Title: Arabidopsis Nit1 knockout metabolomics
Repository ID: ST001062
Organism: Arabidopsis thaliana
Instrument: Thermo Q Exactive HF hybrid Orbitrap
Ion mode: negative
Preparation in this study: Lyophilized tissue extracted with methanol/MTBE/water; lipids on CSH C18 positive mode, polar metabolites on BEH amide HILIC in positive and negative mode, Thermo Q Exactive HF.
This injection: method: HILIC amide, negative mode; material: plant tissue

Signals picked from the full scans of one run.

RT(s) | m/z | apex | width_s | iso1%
441 | 236.089 | 3.2e5 | 2 | -
441 | 133.049 | 3.3e6 | 2 | 6
441 | 129.018 | 7.3e5 | 23 | -
441 | 385.114 | 7.1e5 | 2 | 19
441 | 131.034 | 3.8e5 | 4 | 7
441 | 256.059 | 2.4e5 | 22 | -
443 | 157.061 | 2.6e5 | 3 | -
443 | 100.932 | 9.1e5 | 7 | -
443 | 315.072 | 7.8e5 | 3 | 12
444 | 113.023 | 1.3e6 | 3 | -
444 | 85.028 | 4.2e5 | 8 | -
444 | 233.030 | 5.3e5 | 3 | 7
444 | 87.007 | 4.5e5 | 4 | -
444 | 133.049 | 2.6e6 | 5 | -
444 | 71.012 | 1.5e6 | 7 | -
444 | 101.023 | 1.0e6 | 6 | -
444 | 143.034 | 9.7e5 | 9 | -
444 | 223.024 | 2.9e5 | 5 | 14
447 | 161.045 | 1.5e6 | 12 | 7
447 | 225.061 | 1.5e6 | 11 | 9
447 | 131.034 | 5.0e5 | 6 | 9
447 | 258.995 | 2.8e5 | 2 | -
447 | 244.056 | 2.3e5 | 11 | -
447 | 102.956 | 2.2e5 | 9 | -
447 | 133.049 | 3.0e6 | 4 | -
447 | 113.023 | 1.8e6 | 6 | 6
447 | 91.002 | 1.5e6 | 10 | -
447 | 129.975 | 1.3e6 | 15 | -
447 | 283.078 | 1.1e6 | 24 | -
447 | 99.008 | 7.0e5 | 14 | -
447 | 149.044 | 5.3e5 | 12 | -
447 | 208.985 | 4.5e5 | 18 | -
447 | 111.008 | 3.1e5 | 9 | -
447 | 119.946 | 2.8e5 | 6 | -
447 | 172.061 | 2.4e5 | 2 | -
448 | 373.118 | 2.8e5 | 4 | 15
449 | 313.114 | 1.1e6 | 12 | 14
449 | 193.053 | 7.4e5 | 7 | 7
449 | 358.099 | 4.2e5 | 3 | -
449 | 264.935 | 2.2e5 | 12 | -
449 | 248.960 | 2.1e5 | 8 | -
449 | 330.104 | 3.5e5 | 3 | 12
450 | 113.023 | 9.0e5 | 4 | -
451 | 100.932 | 1.2e6 | 9 | -
451 | 299.077 | 4.8e5 | 4 | 16
451 | 207.029 | 4.3e5 | 10 | 9
451 | 144.922 | 3.5e5 | 18 | -
451 | 231.931 | 3.4e5 | 2 | -
451 | 197.009 | 3.1e5 | 3 | -
451 | 218.030 | 3.0e5 | 4 | -
451 | 115.920 | 2.6e5 | 25 | -
451 | 88.987 | 2.2e5 | 2 | -
452 | 226.996 | 3.3e6 | 3 | 7
452 | 175.060 | 7.7e5 | 4 | 8
452 | 223.024 | 7.0e5 | 2 | 9
452 | 518.045 | 6.4e5 | 3 | 15
452 | 534.019 | 3.9e5 | 2 | -
452 | 249.062 | 2.8e5 | 6 | 13
452 | 362.073 | 2.7e5 | 2 | 13
452 | 535.037 | 2.5e5 | 3 | -
452 | 116.927 | 2.4e5 | 17 | -
452 | 236.005 | 2.1e6 | 8 | 6
452 | 272.062 | 2.1e6 | 3 | 7
452 | 133.049 | 1.7e6 | 3 | -
452 | 363.116 | 6.5e5 | 2 | 14
452 | 245.043 | 4.1e5 | 2 | -
452 | 325.078 | 3.5e5 | 5 | 11
452 | 346.126 | 2.2e5 | 2 | -
452 | 154.998 | 2.2e5 | 14 | -
453 | 359.099 | 3.1e5 | 2 | 11
454 | 260.002 | 4.8e5 | 2 | -
454 | 129.018 | 2.8e6 | 4 | -
454 | 351.057 | 1.1e6 | 2 | -
454 | 172.024 | 6.8e5 | 2 | -
454 | 357.083 | 6.6e5 | 2 | -
454 | 320.062 | 4.4e5 | 2 | -
454 | 302.052 | 2.5e5 | 2 | -
454 | 355.088 | 2.3e5 | 2 | -
455 | 105.018 | 2.1e6 | 3 | -
455 | 71.012 | 3.3e6 | 2 | -
455 | 101.023 | 3.0e6 | 2 | -
455 | 209.066 | 2.6e6 | 3 | -
455 | 143.034 | 1.6e6 | 2 | 7
455 | 99.007 | 1.6e6 | 2 | 5
455 | 219.014 | 1.3e6 | 3 | -
455 | 316.948 | 5.5e5 | 3 | -
455 | 190.035 | 3.2e5 | 2 | -
455 | 237.025 | 2.8e5 | 3 | -
455 | 95.013 | 2.6e5 | 3 | -
455 | 83.013 | 2.5e5 | 3 | -
455 | 452.923 | 2.1e5 | 3 | -
456 | 161.045 | 2.7e6 | 4 | 8
456 | 343.125 | 2.0e6 | 3 | 13
456 | 181.071 | 1.6e6 | 3 | -
456 | 116.070 | 5.5e5 | 7 | -
456 | 196.022 | 4.8e5 | 3 | -
456 | 572.017 | 4.7e5 | 5 | 18
456 | 296.135 | 4.5e5 | 2 | -
456 | 340.948 | 2.9e5 | 3 | -
456 | 231.049 | 2.7e5 | 3 | -
456 | 332.982 | 2.3e5 | 4 | -
456 | 391.122 | 2.3e5 | 3 | -
456 | 255.072 | 2.2e5 | 3 | -
456 | 384.936 | 2.1e5 | 3 | -
456 | 504.029 | 3.1e6 | 3 | 14
456 | 297.119 | 1.4e6 | 3 | 14
456 | 133.049 | 1.1e6 | 2 | -
456 | 243.012 | 1.1e6 | 3 | -
456 | 131.034 | 9.9e5 | 3 | -
456 | 174.016 | 9.6e5 | 3 | -
456 | 248.960 | 7.1e5 | 3 | -
456 | 180.972 | 6.7e5 | 3 | -
456 | 203.019 | 6.3e5 | 3 | -
456 | 250.978 | 4.5e5 | 3 | -
456 | 313.130 | 3.5e5 | 3 | -
456 | 490.013 | 3.2e5 | 4 | -
456 | 102.018 | 2.4e5 | 3 | -
457 | 182.990 | 2.9e6 | 5 | 5
457 | 308.099 | 2.7e6 | 3 | 9
457 | 133.066 | 1.6e6 | 6 | -
457 | 146.045 | 1.1e6 | 3 | -
457 | 309.113 | 8.9e5 | 4 | 16
457 | 285.083 | 6.1e5 | 2 | -
457 | 320.062 | 4.3e5 | 2 | -
457 | 338.109 | 4.3e5 | 4 | -
457 | 109.010 | 4.3e5 | 4 | -
457 | 272.961 | 4.1e5 | 3 | -
457 | 160.061 | 3.8e5 | 5 | -
457 | 73.028 | 2.3e5 | 3 | -
457 | 109.012 | 2.2e5 | 3 | -
457 | 223.028 | 4.6e5 | 4 | -
457 | 254.015 | 4.3e5 | 3 | -
457 | 241.072 | 4.1e5 | 2 | -
457 | 175.662 | 3.4e5 | 7 | -
457 | 371.062 | 2.1e5 | 2 | -
458 | 325.057 | 2.9e6 | 4 | 13
458 | 116.006 | 2.1e6 | 2 | -
458 | 357.083 | 2.0e6 | 3 | 13
458 | 295.067 | 1.9e6 | 5 | 16
458 | 189.076 | 9.3e5 | 4 | -
458 | 383.099 | 9.1e5 | 2 | -
458 | 216.051 | 6.7e5 | 4 | -
458 | 289.020 | 5.4e5 | 2 | -
458 | 339.093 | 4.4e5 | 2 | -
458 | 307.031 | 3.5e5 | 2 | -
458 | 177.888 | 2.8e5 | 4 | -
458 | 289.093 | 2.3e5 | 3 | -
458 | 172.024 | 2.3e6 | 4 | -
458 | 188.056 | 1.7e6 | 4 | 5
458 | 414.068 | 1.1e6 | 3 | 11
458 | 209.045 | 9.3e5 | 4 | -
458 | 499.167 | 8.9e5 | 3 | -
458 | 158.081 | 8.7e5 | 3 | -
458 | 392.120 | 8.5e5 | 3 | -
458 | 361.067 | 7.8e5 | 4 | 39
458 | 167.020 | 7.1e5 | 5 | -
458 | 501.089 | 7.1e5 | 3 | 17
458 | 244.046 | 6.8e5 | 2 | -
458 | 174.389 | 6.1e5 | 4 | -
458 | 175.663 | 5.9e5 | 4 | -
458 | 216.087 | 5.1e5 | 3 | -
458 | 373.078 | 4.0e5 | 4 | -
458 | 339.109 | 3.9e5 | 3 | -
458 | 219.051 | 3.5e5 | 2 | -
458 | 144.065 | 3.2e5 | 2 | -
458 | 206.082 | 2.7e5 | 2 | -
458 | 100.039 | 2.3e5 | 3 | -
458 | 111.008 | 2.5e6 | 4 | -
458 | 142.050 | 1.6e6 | 3 | -
458 | 313.018 | 4.6e5 | 4 | -
458 | 723.143 | 3.2e5 | 3 | -
458 | 323.041 | 2.4e5 | 3 | -
458 | 161.008 | 2.3e5 | 2 | -
459 | 114.055 | 3.2e5 | 3 | -
459 | 351.057 | 3.4e6 | 3 | 12
459 | 85.028 | 3.3e6 | 4 | 3
459 | 117.007 | 7.5e5 | 3 | -
459 | 321.046 | 5.4e5 | 3 | -
459 | 130.086 | 3.3e5 | 5 | -
459 | 177.886 | 2.8e5 | 5 | -
459 | 174.040 | 2.6e5 | 3 | -
460 | 305.045 | 1.4e6 | 3 | 16
460 | 175.037 | 7.5e5 | 5 | -
460 | 252.996 | 7.3e5 | 4 | -
460 | 160.024 | 3.5e5 | 3 | -
460 | 117.018 | 3.2e5 | 6 | -
460 | 72.016 | 2.8e5 | 3 | -
460 | 574.035 | 2.6e5 | 2 | -
460 | 112.985 | 3.5e6 | 3 | -
460 | 175.034 | 1.2e6 | 6 | -
460 | 325.078 | 1.0e6 | 5 | 12
460 | 175.060 | 1.0e6 | 4 | -
460 | 355.088 | 9.5e5 | 4 | -
460 | 238.021 | 8.2e5 | 4 | -
460 | 72.992 | 8.1e5 | 4 | -
460 | 367.052 | 4.9e5 | 3 | -
460 | 148.032 | 3.2e5 | 2 | -
460 | 167.016 | 2.9e5 | 2 | -
460 | 199.981 | 2.5e5 | 3 | -
460 | 291.036 | 2.2e5 | 3 | -
460 | 133.436 | 2.1e5 | 2 | -
460 | 191.055 | 2.2e6 | 4 | -
460 | 97.011 | 1.4e6 | 2 | -
460 | 242.052 | 1.2e6 | 2 | -
460 | 185.021 | 9.9e5 | 2 | -
460 | 360.115 | 8.3e5 | 2 | -
460 | 193.035 | 5.4e5 | 7 | -
460 | 215.032 | 4.5e5 | 3 | -
460 | 260.002 | 4.4e5 | 2 | -
460 | 193.071 | 3.5e5 | 2 | -
460 | 177.040 | 2.4e5 | 2 | -
460 | 213.040 | 2.1e5 | 4 | -
460 | 218.030 | 2.0e5 | 3 | -
461 | 146.965 | 2.0e6 | 4 | -
461 | 244.029 | 5.9e5 | 2 | -
461 | 299.098 | 7.8e5 | 3 | 11
461 | 316.088 | 6.7e5 | 2 | -
461 | 315.094 | 6.4e5 | 2 | -
461 | 359.120 | 4.2e5 | 3 | -
461 | 253.093 | 2.5e5 | 3 | -
461 | 248.060 | 2.5e5 | 3 | -
462 | 245.043 | 2.6e6 | 2 | 7
462 | 254.015 | 2.5e6 | 3 | 8
462 | 302.073 | 2.5e6 | 3 | 9
462 | 97.011 | 2.1e6 | 2 | -
462 | 209.066 | 2.0e6 | 3 | 7
462 | 129.990 | 1.6e6 | 2 | -
462 | 174.022 | 5.9e5 | 2 | -
462 | 218.049 | 5.3e5 | 2 | -
462 | 236.005 | 4.5e5 | 3 | -
462 | 226.996 | 4.1e5 | 2 | -
462 | 275.054 | 2.8e5 | 2 | -
462 | 232.065 | 2.2e5 | 2 | -
462 | 119.034 | 1.5e6 | 3 | 3
462 | 71.013 | 5.3e5 | 3 | -
462 | 139.021 | 3.8e5 | 3 | -
463 | 202.018 | 2.5e6 | 2 | 5
463 | 91.002 | 1.6e6 | 2 | -
463 | 133.040 | 4.9e5 | 2 | -
463 | 273.044 | 3.9e5 | 2 | -
463 | 382.101 | 2.5e5 | 3 | -
464 | 133.041 | 8.3e5 | 7 | 7
464 | 309.119 | 7.6e5 | 4 | 11
464 | 133.007 | 7.2e5 | 5 | -
464 | 103.002 | 6.5e5 | 2 | -
464 | 154.998 | 6.2e5 | 3 | 5
464 | 132.066 | 4.4e5 | 4 | -
464 | 128.958 | 3.3e5 | 13 | -
464 | 259.010 | 2.8e5 | 3 | -
464 | 309.047 | 2.7e5 | 5 | -
464 | 138.018 | 2.4e5 | 2 | -
465 | 215.019 | 4.9e5 | 3 | -
465 | 260.023 | 4.2e5 | 2 | -
465 | 277.020 | 2.6e5 | 4 | -
465 | 133.004 | 2.6e5 | 9 | -
465 | 217.991 | 2.2e6 | 15 | 6
465 | 133.017 | 1.6e6 | 2 | -
465 | 101.023 | 7.1e5 | 3 | -
465 | 133.022 | 2.7e5 | 2 | -
465 | 112.987 | 2.5e5 | 4 | -
465 | 132.029 | 2.1e5 | 2 | -
466 | 175.035 | 3.4e5 | 2 | -
466 | 133.007 | 7.3e5 | 9 | -
467 | 289.018 | 1.2e6 | 14 | 9
467 | 130.050 | 4.4e5 | 2 | 14
467 | 159.040 | 2.8e5 | 2 | -
467 | 304.992 | 2.3e5 | 13 | -
468 | 105.018 | 6.0e5 | 6 | -
468 | 88.039 | 2.1e5 | 4 | -
469 | 161.045 | 1.3e6 | 6 | 7
469 | 119.034 | 9.2e5 | 6 | 4
469 | 205.035 | 6.0e5 | 5 | -
469 | 91.002 | 1.8e6 | 7 | -
469 | 133.042 | 5.3e5 | 3 | -
469 | 132.986 | 6.1e5 | 9 | -
470 | 135.029 | 7.4e5 | 3 | -
470 | 314.088 | 6.8e5 | 2 | 16
470 | 270.098 | 4.1e5 | 2 | 14
470 | 331.948 | 2.1e5 | 7 | -
470 | 435.135 | 7.0e5 | 2 | 17
471 | 91.002 | 1.8e6 | 2 | -
472 | 225.004 | 2.0e6 | 12 | -
472 | 112.984 | 6.8e5 | 4 | 3
472 | 174.040 | 3.5e5 | 4 | -
472 | 191.055 | 1.3e6 | 5 | 8
472 | 173.008 | 1.0e6 | 2 | 5
472 | 269.070 | 2.2e5 | 6 | -
473 | 594.168 | 4.5e5 | 2 | 24
473 | 353.099 | 4.3e5 | 2 | -
473 | 506.152 | 4.2e5 | 2 | 18
473 | 523.142 | 2.7e5 | 3 | -
474 | 133.016 | 1.2e6 | 2 | 7
474 | 337.078 | 3.2e5 | 3 | -
474 | 91.002 | 1.8e6 | 6 | -
474 | 146.965 | 7.9e5 | 7 | -
475 | 233.966 | 2.2e5 | 14 | -
475 | 135.029 | 1.7e6 | 5 | -
477 | 340.052 | 2.9e6 | 2 | 12
477 | 411.078 | 2.7e5 | 2 | -
478 | 179.001 | 5.3e5 | 6 | -
478 | 252.055 | 2.7e5 | 3 | -
478 | 295.067 | 2.3e5 | 3 | -
478 | 130.050 | 2.1e6 | 2 | 7
478 | 146.965 | 2.5e6 | 4 | -
478 | 89.023 | 2.4e6 | 4 | 2
478 | 163.060 | 2.3e6 | 3 | 6
478 | 128.034 | 2.2e6 | 2 | -
478 | 71.012 | 2.1e6 | 4 | -
478 | 305.045 | 1.9e6 | 4 | 10
478 | 207.051 | 1.6e6 | 3 | 8
478 | 72.992 | 1.0e6 | 5 | -
478 | 112.985 | 9.7e5 | 4 | -
478 | 91.058 | 8.9e5 | 4 | -
478 | 163.024 | 8.0e5 | 7 | -
478 | 111.019 | 7.7e5 | 2 | -
478 | 175.060 | 7.6e5 | 4 | -
478 | 105.018 | 6.2e5 | 4 | -
478 | 325.057 | 3.8e5 | 5 | -
478 | 117.018 | 3.2e5 | 6 | -
478 | 131.159 | 3.1e5 | 3 | -
478 | 373.099 | 2.1e5 | 10 | -
478 | 307.067 | 2.1e5 | 2 | -
478 | 202.072 | 2.1e5 | 2 | -
479 | 287.052 | 2.4e6 | 2 | 9
479 | 91.002 | 1.7e6 | 3 | -
479 | 129.018 | 9.8e5 | 8 | -
479 | 294.045 | 9.0e5 | 15 | -
479 | 101.023 | 7.9e5 | 15 | -
479 | 254.015 | 4.6e5 | 4 | -
479 | 277.055 | 3.9e5 | 6 | -
479 | 132.592 | 3.6e5 | 3 | -
479 | 133.435 | 3.2e5 | 3 | -
479 | 308.992 | 2.9e5 | 5 | -
479 | 310.019 | 2.1e5 | 7 | -
479 | 112.984 | 1.0e6 | 10 | -
479 | 220.007 | 2.8e5 | 7 | -
479 | 679.171 | 2.6e5 | 3 | -
481 | 289.018 | 5.9e5 | 4 | 10
481 | 365.070 | 2.7e5 | 8 | -
483 | 159.077 | 5.3e5 | 3 | -
483 | 452.054 | 2.6e6 | 2 | 14
483 | 329.109 | 2.2e6 | 2 | 10
483 | 91.002 | 1.9e6 | 12 | -
483 | 346.099 | 1.9e6 | 2 | 12
483 | 283.104 | 1.7e6 | 3 | 11
483 | 435.064 | 1.5e6 | 2 | 19
483 | 599.133 | 1.2e6 | 2 | 22
483 | 88.039 | 8.2e5 | 6 | -
483 | 523.080 | 5.8e5 | 3 | 17
483 | 493.178 | 5.8e5 | 3 | 22
483 | 581.086 | 4.5e5 | 2 | 23
483 | 425.035 | 3.8e5 | 2 | 15
483 | 389.058 | 3.6e5 | 2 | -
484 | 210.007 | 1.4e6 | 3 | 6
484 | 239.077 | 1.9e6 | 3 | 10
484 | 449.152 | 1.1e6 | 3 | 16
484 | 101.023 | 1.0e6 | 10 | -
484 | 275.054 | 5.1e5 | 3 | -
484 | 351.070 | 2.6e5 | 2 | -
484 | 375.115 | 2.4e5 | 7 | 9
484 | 431.104 | 2.2e5 | 3 | -
484 | 405.125 | 2.1e5 | 4 | -
485 | 146.965 | 9.0e5 | 4 | -
487 | 305.045 | 2.2e6 | 5 | -
487 | 129.018 | 1.2e6 | 8 | 8
487 | 223.028 | 1.0e6 | 6 | 5
487 | 110.984 | 9.2e5 | 5 | -
487 | 186.038 | 6.2e5 | 6 | -
487 | 192.022 | 2.3e5 | 11 | -
487 | 89.023 | 1.5e6 | 7 | -
487 | 173.092 | 4.0e5 | 3 | -
487 | 195.962 | 3.2e5 | 5 | -
487 | 252.025 | 2.7e5 | 3 | -
487 | 258.979 | 2.3e5 | 4 | -
487 | 99.008 | 2.2e5 | 23 | -
487 | 260.058 | 2.1e5 | 5 | -
488 | 74.023 | 3.1e6 | 2 | -
488 | 146.965 | 2.4e6 | 5 | -
488 | 132.984 | 1.7e6 | 4 | -
488 | 71.012 | 1.7e6 | 7 | 3
488 | 133.007 | 1.6e6 | 5 | -
488 | 259.091 | 1.6e6 | 4 | 9
488 | 166.043 | 7.5e5 | 6 | -
488 | 204.087 | 7.2e5 | 3 | -
488 | 275.065 | 4.9e5 | 4 | 16
488 | 219.002 | 2.3e5 | 5 | -
488 | 209.078 | 2.2e5 | 4 | -
488 | 131.159 | 2.2e5 | 5 | -
488 | 72.992 | 1.3e6 | 4 | -
488 | 133.042 | 1.3e6 | 4 | -
488 | 203.028 | 1.0e6 | 4 | -
488 | 72.008 | 4.5e5 | 3 | -
488 | 230.043 | 3.6e5 | 3 | -
488 | 78.958 | 3.0e5 | 6 | -
488 | 148.032 | 3.0e5 | 8 | -
488 | 119.047 | 2.6e5 | 3 | -
489 | 133.017 | 3.0e6 | 3 | -
489 | 208.061 | 2.7e6 | 3 | -
489 | 189.004 | 5.3e5 | 3 | -
489 | 419.141 | 4.4e5 | 5 | -
